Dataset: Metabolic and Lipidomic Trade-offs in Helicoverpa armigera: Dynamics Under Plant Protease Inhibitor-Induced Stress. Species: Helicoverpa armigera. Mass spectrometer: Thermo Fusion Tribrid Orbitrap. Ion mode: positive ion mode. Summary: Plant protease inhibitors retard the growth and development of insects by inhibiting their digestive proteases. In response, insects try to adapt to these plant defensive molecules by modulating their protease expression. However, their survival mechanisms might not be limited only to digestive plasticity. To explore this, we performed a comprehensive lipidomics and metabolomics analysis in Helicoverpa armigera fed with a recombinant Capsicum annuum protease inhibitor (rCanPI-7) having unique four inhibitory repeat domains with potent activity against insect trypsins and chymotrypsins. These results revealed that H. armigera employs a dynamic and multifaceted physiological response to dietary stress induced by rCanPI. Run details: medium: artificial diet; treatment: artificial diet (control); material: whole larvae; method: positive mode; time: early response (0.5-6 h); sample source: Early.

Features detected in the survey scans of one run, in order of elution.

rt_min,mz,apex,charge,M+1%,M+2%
9.46,568.454,5.6e4,-,-,-
9.49,766.534,3.5e5,1,53,17
9.49,695.506,3.0e5,1,39,-
9.49,621.516,2.0e5,1,49,-
9.49,794.529,1.6e5,-,-,-
9.49,621.443,1.5e5,-,-,-
9.49,622.537,1.0e5,1,53,-
9.49,708.454,6.4e4,-,-,-
9.49,763.493,5.3e4,-,-,-
9.49,419.349,4.6e4,-,-,-
9.49,839.639,4.2e4,-,-,-
9.52,686.472,4.8e5,1,41,-
9.52,691.534,3.0e5,1,49,-
9.52,627.456,2.1e5,1,48,-
9.52,616.417,2.0e5,1,34,-
9.52,697.568,1.1e5,1,50,-
9.52,621.373,1.1e5,-,-,-
9.52,808.509,5.6e4,-,-,-
9.52,879.564,4.0e4,-,-,-
9.55,976.739,7.7e5,1,68,-
9.55,622.501,1.6e5,-,-,-
9.55,573.485,1.6e5,-,-,-
9.55,614.568,1.4e5,-,-,-
9.55,661.511,1.3e5,-,-,-
9.55,577.441,6.0e4,-,-,-
9.55,683.492,5.8e4,-,-,-
9.55,689.430,5.5e4,-,-,-
9.55,762.560,4.1e4,-,-,-
9.59,762.523,6.1e5,1,44,10
9.59,613.479,4.7e5,1,60,-
9.59,675.528,4.7e5,1,27,-
9.59,767.479,1.6e5,1,49,-
9.59,405.272,1.6e5,-,-,-
9.59,806.489,1.5e5,1,50,-
9.59,745.497,1.1e5,1,42,-
9.59,546.485,5.5e4,-,-,-
9.62,784.508,8.6e5,1,54,13
9.62,981.695,4.1e5,1,59,-
9.62,818.586,3.3e5,1,46,-
9.62,669.445,2.9e5,1,45,-
9.62,787.565,1.1e5,-,-,-
9.62,828.472,7.2e4,-,-,-
9.62,794.498,6.6e4,-,-,-
9.62,322.293,5.3e4,-,-,-
9.65,685.508,8.5e5,-,-,-
9.65,788.539,7.0e5,1,57,9
9.65,750.500,3.1e5,1,35,-
9.65,540.459,3.0e5,1,34,-
9.65,605.473,2.8e5,-,-,-
9.65,523.433,2.2e5,1,33,-
9.65,545.414,1.9e5,-,-,-
9.65,533.453,1.6e5,-,-,-
9.65,741.522,1.5e5,-,-,-
9.65,684.479,1.3e5,-,-,-
9.65,511.324,1.2e5,2,57,-
9.65,412.412,1.1e5,-,-,-
9.65,758.492,1.1e5,-,-,-
9.65,815.476,1.0e5,-,-,-
9.65,785.539,1.0e5,-,-,-
9.65,813.580,9.9e4,1,83,-
9.65,613.620,9.9e4,-,-,-
9.65,595.429,9.8e4,-,-,-
9.65,810.604,9.8e4,-,-,-
9.65,771.513,9.6e4,-,-,-
9.65,782.609,9.1e4,-,-,-
9.65,623.504,8.3e4,-,-,-
9.65,482.490,8.3e4,-,-,-
9.65,550.451,8.2e4,-,-,-
9.65,465.140,8.1e4,-,-,-
9.65,622.447,7.9e4,-,-,-
9.65,744.540,7.6e4,-,-,-
9.65,955.678,7.6e4,-,-,-
9.65,843.590,7.4e4,-,-,-
9.65,334.301,6.2e4,-,-,-
9.65,1003.750,5.9e4,-,-,-
9.65,757.417,5.7e4,-,-,-
9.65,667.451,5.7e4,-,-,-
9.65,719.566,5.5e4,-,-,-
9.65,320.285,5.4e4,-,-,-
9.65,521.453,5.2e4,-,-,-
9.65,611.461,5.1e4,-,-,-
9.65,776.228,4.8e4,-,-,-
9.65,638.532,4.7e4,-,-,-
9.68,762.502,8.2e5,1,42,-
9.68,534.482,5.3e5,1,44,-
9.68,782.530,2.5e5,-,-,-
9.68,733.506,2.5e5,1,52,-
9.68,703.534,2.4e5,1,38,-
9.68,707.490,1.5e5,1,69,-
9.68,630.475,1.2e5,-,-,-
9.68,445.285,1.2e5,-,-,-
9.68,768.513,6.5e4,-,-,-
9.68,353.230,5.5e4,-,-,-
9.68,467.800,5.4e4,-,-,-
9.71,712.487,9.9e5,-,-,-
9.71,512.478,8.6e5,1,27,-
9.71,512.483,7.7e5,1,31,-
9.71,513.480,2.6e5,-,-,-
9.71,602.404,2.2e5,-,-,-
9.71,793.494,1.5e5,-,-,-
